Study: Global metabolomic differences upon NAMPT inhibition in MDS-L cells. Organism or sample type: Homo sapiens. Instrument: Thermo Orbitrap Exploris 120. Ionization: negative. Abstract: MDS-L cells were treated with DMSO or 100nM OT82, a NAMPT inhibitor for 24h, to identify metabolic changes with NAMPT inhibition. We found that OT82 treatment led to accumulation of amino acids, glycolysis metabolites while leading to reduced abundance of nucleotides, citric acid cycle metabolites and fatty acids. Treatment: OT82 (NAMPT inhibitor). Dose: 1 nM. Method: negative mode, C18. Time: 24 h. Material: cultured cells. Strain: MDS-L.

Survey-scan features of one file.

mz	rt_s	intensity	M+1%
249.985	167	4.3e4	-
134.047	167	4.1e4	-
789.549	167	4.0e4	-
677.449	167	3.9e4	-
199.134	167	3.4e4	-
250.145	167	2.9e4	-
329.249	167	6.0e4	-
411.348	167	5.6e4	-
597.368	167	5.3e4	-
331.176	167	2.8e4	-
279.233	168	3.1e5	-
239.060	168	1.2e5	-
88.004	168	8.4e4	-
223.028	168	7.6e4	-
285.134	168	4.0e4	-
850.490	168	3.1e4	-
571.111	168	3.1e4	-
271.228	168	3.0e4	-
609.528	168	5.3e4	-
542.301	168	3.3e4	-
158.911	168	3.3e4	-
355.264	168	9.5e4	-
68.002	168	3.7e4	-
329.161	168	3.7e4	-
84.009	168	3.4e4	-
130.957	168	2.9e4	-
176.884	168	4.4e4	-
415.306	168	4.3e4	-
289.093	168	3.0e4	-
143.071	169	1.1e5	-
261.098	169	5.2e4	-
618.485	169	4.0e4	-
450.271	169	3.9e4	-
571.513	169	3.5e5	33
100.934	169	1.5e5	-
168.989	169	1.1e5	-
137.036	169	1.1e5	-
133.992	169	1.0e5	-
323.220	169	8.7e4	-
158.976	169	6.5e4	-
285.098	169	5.4e4	-
280.236	169	5.3e4	-
98.025	169	5.1e4	-
147.019	169	4.9e4	-
501.398	169	4.4e4	-
715.610	169	4.1e4	-
538.377	169	3.9e4	-
343.267	169	3.5e4	-
160.912	169	3.4e4	-
221.067	169	3.0e4	-
472.258	169	2.9e4	-
116.951	169	2.7e4	-
156.945	169	3.0e5	-
87.009	169	2.5e5	-
118.016	169	1.0e5	-
320.190	169	4.7e4	-
446.170	169	4.0e4	-
129.976	169	3.7e4	-
73.030	169	3.7e4	-
183.066	169	3.5e4	-
116.947	169	3.1e4	-
399.975	169	3.3e4	-
74.025	169	2.9e4	-
445.336	169	2.9e4	-
185.045	170	4.6e4	-
242.176	170	4.3e4	-
343.139	170	3.2e4	-
163.040	170	6.6e4	-
180.957	170	4.5e4	-
121.944	170	4.0e4	-
515.282	170	3.8e4	-
315.109	170	3.4e4	-
877.509	170	3.2e4	-
155.071	170	3.1e4	-
116.955	170	2.8e4	-
115.076	170	2.8e4	-
647.307	170	2.6e4	-
223.020	170	5.6e4	-
117.021	170	3.2e4	-
116.035	171	3.8e4	-
245.139	171	2.8e4	-
365.247	171	1.3e5	-
299.259	171	1.1e5	-
231.051	171	6.1e4	-
307.195	171	4.6e4	-
99.045	171	4.3e4	-
71.014	171	4.3e4	-
156.001	171	2.9e4	-
227.074	171	5.2e4	-
289.129	171	4.8e4	-
158.912	171	3.9e4	-
83.025	171	2.0e5	-
68.002	171	4.8e4	-
185.045	171	4.0e4	-
481.302	171	3.9e4	-
210.044	171	3.5e4	-
888.568	171	3.4e4	-
137.941	171	2.7e4	-
242.221	172	1.8e5	-
171.066	172	6.6e4	-
136.991	172	4.9e4	-
155.002	172	3.5e5	-
305.249	172	1.1e5	-
118.970	172	7.5e4	-
257.067	172	3.9e4	-
95.025	172	3.2e4	-
337.205	172	1.5e5	-
339.327	172	6.5e4	-
742.444	172	4.7e4	-
171.030	172	4.6e4	-
513.355	172	4.6e4	-
171.832	172	4.2e4	-
395.293	172	4.0e4	-
889.579	172	2.8e4	-
524.276	172	7.1e4	-
711.981	172	5.6e4	-
185.118	172	5.3e4	-
387.294	172	3.6e4	-
131.071	172	2.7e4	-
586.532	173	3.8e4	-
246.106	173	3.1e4	-
257.176	173	4.4e4	-
128.942	173	4.2e4	-
515.282	173	4.1e4	-
275.114	173	3.4e4	-
479.356	173	5.1e4	-
249.985	173	4.8e4	-
96.009	173	3.1e4	-
538.387	174	5.6e4	-
301.093	174	3.7e4	-
329.124	174	3.3e4	-
169.087	174	3.2e4	-
165.056	174	3.1e4	-
221.067	174	3.1e4	-
116.035	174	3.0e4	-
473.283	174	3.0e4	-
114.936	174	1.2e5	-
381.337	174	8.5e4	-
500.278	174	8.2e4	-
140.986	174	6.5e4	-
185.045	174	5.1e4	-
269.103	174	4.4e4	-
116.893	174	4.3e4	-
66.018	174	3.9e4	-
137.024	174	3.4e4	-
513.365	174	3.3e4	-
773.533	174	2.9e4	-
327.254	174	2.9e4	-
83.050	174	2.7e4	-
143.021	174	2.7e4	-
793.580	174	5.8e4	-
155.035	174	4.0e4	-
96.020	174	3.9e4	-
597.529	174	3.8e4	-
612.331	174	3.6e4	-
145.087	174	3.1e4	-
677.449	174	5.0e4	-
201.040	174	4.0e4	-
850.491	174	3.7e4	-
317.161	174	3.3e4	-
239.060	174	3.1e4	-
117.020	174	3.0e4	-
199.170	175	3.5e4	-
495.318	175	3.3e4	-
141.924	175	4.1e4	-
130.957	175	4.3e4	-
211.988	175	3.6e4	-
255.197	175	2.9e4	-
446.242	176	4.2e4	-
116.946	176	4.0e4	-
307.195	176	3.6e4	-
122.024	176	2.9e4	-
121.030	176	1.1e5	-
269.212	176	4.7e4	-
850.490	176	4.3e4	-
789.548	176	3.8e4	-
227.056	176	3.4e4	-
315.109	176	2.8e4	-
116.905	176	2.8e4	-
99.926	176	2.5e5	-
305.249	176	1.9e5	33
679.547	176	4.1e4	-
155.071	176	3.7e4	-
134.047	176	2.9e4	-
595.374	176	2.7e4	-
365.343	177	8.5e4	-
257.067	177	3.4e4	-
547.422	177	3.1e4	-
138.020	177	2.7e4	-
331.264	177	2.5e5	25
911.565	177	3.8e4	-
393.313	177	3.5e4	-
345.028	177	3.3e4	-
275.114	177	3.2e4	-
392.284	177	5.0e4	-
443.260	177	4.4e4	-
75.009	177	3.9e4	-
329.160	177	3.8e4	-
680.478	177	3.7e4	-
116.910	177	3.0e4	-
211.134	177	2.7e4	-
397.254	178	3.8e4	-
180.957	178	3.2e4	-
395.293	178	3.2e4	-
537.384	178	1.8e5	-
349.236	178	4.9e4	-
590.338	178	4.5e4	-
239.093	178	4.3e4	-
422.328	178	3.8e4	-
181.018	178	3.8e4	-
299.113	178	3.7e4	-
654.461	178	3.7e4	-
501.399	178	3.7e4	-
169.087	178	3.6e4	-
157.872	178	3.5e4	-
387.294	178	3.2e4	-
597.528	178	1.5e5	34
485.271	178	8.9e4	-
670.300	178	8.2e4	-
819.595	178	6.0e4	-
417.211	178	5.8e4	-
450.297	178	4.8e4	-
249.153	178	4.3e4	-
121.944	178	4.1e4	-
145.027	178	4.0e4	-
317.161	178	3.3e4	-
877.509	178	3.1e4	-
293.080	178	3.0e4	-
246.106	178	2.9e4	-
516.391	178	1.6e5	42
146.966	178	1.4e5	-
185.045	178	5.4e4	-
102.957	178	4.4e4	-
207.012	178	4.2e4	-
247.082	178	3.6e4	-
211.988	178	3.6e4	-
222.125	178	3.4e4	-
183.066	178	3.1e4	-
116.911	178	3.1e4	-
479.356	178	2.7e4	-
66.018	179	5.0e4	-
468.282	179	4.5e4	-
79.030	179	4.5e4	-
289.093	179	3.2e4	-
138.890	179	3.2e4	-
127.076	179	3.1e4	-
234.820	179	3.0e4	-
773.533	179	3.9e4	-
162.866	179	3.2e4	-
570.331	179	3.0e4	-
171.832	179	4.9e4	-
158.912	179	4.6e4	-
315.109	179	3.0e4	-
647.306	179	2.7e4	-
99.926	179	3.0e5	-
369.259	179	5.7e4	-
641.591	179	5.6e4	-
128.942	179	4.7e4	-
227.129	179	4.0e4	-
760.512	179	3.5e4	-
486.273	179	3.2e4	-
116.952	179	3.0e4	-
366.222	180	5.8e4	-
473.283	180	5.7e4	-
816.576	180	4.7e4	-
223.798	180	4.6e4	-
136.893	180	3.9e4	-
571.326	180	3.0e4	-
202.906	180	3.0e4	-
315.181	180	2.8e4	-
311.296	180	3.0e5	21
345.155	180	4.4e4	-
395.293	180	4.2e4	-
671.298	180	3.9e4	-
341.270	180	3.8e4	-
257.176	180	3.7e4	-
320.190	180	3.6e4	-
479.393	180	3.1e4	-
74.025	180	2.9e4	-
680.478	180	4.7e4	-
285.134	180	3.9e4	-
71.014	180	3.8e4	-
99.926	181	2.4e5	-
538.377	181	3.8e4	-
163.912	181	3.6e4	-
221.067	181	3.6e4	-
189.077	181	2.7e4	-
130.957	181	4.2e4	-
876.506	181	3.4e4	-
96.020	181	3.1e4	-
138.971	181	2.7e4	-
196.028	181	7.3e4	-
487.268	181	5.9e4	-
289.129	181	3.0e4	-
157.872	181	2.7e4	-
417.211	181	4.0e4	-
618.485	181	3.9e4	-
134.047	181	3.4e4	-
212.979	182	4.7e4	-
98.025	182	4.5e4	-
116.911	182	4.1e4	-
616.357	182	3.0e4	-
513.355	182	4.0e4	-
213.113	182	3.1e4	-
451.291	182	3.6e4	-
257.067	182	3.2e4	-
221.067	182	3.1e4	-
337.311	182	1.0e5	-
83.050	182	3.1e4	-
378.294	182	2.9e4	-
95.952	183	5.1e4	-
307.195	183	4.3e4	-
237.099	183	4.1e4	-
95.025	183	3.8e4	-
181.018	183	2.8e4	-
116.950	183	3.8e4	-
169.087	183	3.4e4	-
82.029	183	3.3e4	-
115.950	183	3.0e4	-
202.970	183	2.7e4	-
614.563	183	3.9e4	-
210.044	183	3.3e4	-
158.912	183	3.3e4	-
338.315	183	2.8e4	-
171.832	184	6.5e4	-
367.270	184	5.9e4	-
671.298	184	4.8e4	-
241.996	184	4.3e4	-
276.054	184	3.5e4	-
425.258	184	3.4e4	-
202.906	184	2.9e4	-
340.210	184	8.2e4	-
73.030	184	4.1e4	-
299.114	184	3.4e4	-
396.152	184	2.7e4	-
729.626	184	2.9e5	54
511.473	184	2.2e5	40
533.455	184	1.9e5	27
162.914	184	9.2e4	-
569.329	184	8.2e4	-
561.438	184	7.8e4	-
185.046	184	5.1e4	-
102.957	184	4.6e4	-
285.098	184	4.1e4	-
155.035	184	3.7e4	-
343.886	184	3.7e4	-
221.800	184	3.4e4	-
542.300	184	3.0e4	-
156.945	184	3.5e5	-
323.220	184	1.3e5	-
301.238	184	1.1e5	-
865.572	184	6.2e4	-
353.210	184	5.6e4	-
173.829	184	5.2e4	-
156.997	184	5.1e4	-
807.603	184	4.8e4	-
207.106	184	4.0e4	-
469.283	184	3.8e4	-
211.061	184	3.6e4	-
149.945	184	2.9e4	-
395.151	185	1.6e5	-
313.192	185	1.6e5	18
83.025	185	1.3e5	-
495.318	185	1.1e5	-
130.957	185	4.7e4	-
116.912	185	3.5e4	-
113.024	185	3.4e4	-
122.024	185	3.3e4	-
138.890	185	3.2e4	-
157.123	185	6.9e4	-
764.523	185	5.2e4	-
272.971	185	4.1e4	-
84.009	185	4.1e4	-
731.436	185	3.8e4	-
515.282	185	3.2e4	-
116.905	185	3.2e4	-
116.951	185	3.2e4	-
143.108	185	2.7e4	-
512.362	185	2.0e5	-
596.348	185	7.9e4	-
320.221	185	3.7e4	-
247.082	185	3.7e4	-
158.912	185	3.6e4	-
808.605	185	3.5e4	-
137.987	185	5.0e4	-
680.478	185	4.0e4	-
115.950	185	3.0e4	-
369.268	185	2.7e4	-
68.996	186	3.4e5	-
443.260	186	4.4e4	-
349.236	186	3.8e4	-
863.566	186	3.1e5	-
755.641	186	9.1e4	-
421.166	186	5.9e4	-
570.330	186	5.4e4	-
207.012	186	4.6e4	-
876.506	186	4.1e4	-
80.965	186	2.7e4	-
99.926	186	3.2e5	-
363.252	186	2.0e5	-
